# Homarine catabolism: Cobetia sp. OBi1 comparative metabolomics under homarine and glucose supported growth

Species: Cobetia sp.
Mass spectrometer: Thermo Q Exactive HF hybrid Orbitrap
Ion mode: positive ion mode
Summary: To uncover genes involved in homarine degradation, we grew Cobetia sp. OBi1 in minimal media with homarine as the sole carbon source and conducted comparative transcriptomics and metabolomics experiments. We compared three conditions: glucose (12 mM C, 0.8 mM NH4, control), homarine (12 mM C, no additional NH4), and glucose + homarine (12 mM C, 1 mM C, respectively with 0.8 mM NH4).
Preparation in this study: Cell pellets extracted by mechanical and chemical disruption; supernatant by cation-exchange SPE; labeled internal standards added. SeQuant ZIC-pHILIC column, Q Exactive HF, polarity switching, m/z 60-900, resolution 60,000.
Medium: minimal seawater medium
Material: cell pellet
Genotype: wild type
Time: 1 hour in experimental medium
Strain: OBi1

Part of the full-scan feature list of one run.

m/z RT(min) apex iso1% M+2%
178.058 16.79 7.9e3 - -
190.958 16.81 1.5e4 - -
216.096 16.83 1.1e4 - -
73.085 16.83 8.4e3 - -
137.071 16.83 8.0e3 - -
330.138 16.84 9.2e3 - -
232.912 16.84 7.9e3 - -
140.071 16.88 2.0e4 - -
308.144 16.88 1.4e4 - -
159.085 16.88 1.1e4 - -
279.160 16.88 9.1e3 - -
108.056 16.88 9.1e3 - -
210.029 16.88 8.2e3 - -
290.145 16.89 4.6e4 - -
175.108 16.89 2.7e4 - -
374.904 16.91 9.6e3 - -
284.137 16.91 8.1e3 - -
136.076 16.93 9.9e3 - -
250.051 16.93 8.0e3 - -
209.154 16.93 8.0e3 - -
147.077 16.94 6.0e4 - -
117.114 16.94 4.3e4 - -
354.099 16.94 4.0e4 - -
190.050 16.94 3.4e4 - -
141.074 16.94 2.8e4 - -
198.017 16.94 2.5e4 - -
161.092 16.94 2.1e4 - -
268.151 16.94 1.9e4 - -
210.197 16.94 1.8e4 - -
228.171 16.94 1.6e4 - -
290.171 16.94 1.6e4 - -
61.062 16.94 1.5e4 - -
286.249 16.94 1.4e4 - -
145.097 16.94 1.3e4 - -
228.233 16.94 1.2e4 - -
79.990 16.94 1.2e4 - -
62.049 16.94 1.1e4 - -
76.040 16.94 1.1e4 - -
140.144 16.94 1.1e4 - -
140.126 16.94 1.1e4 - -
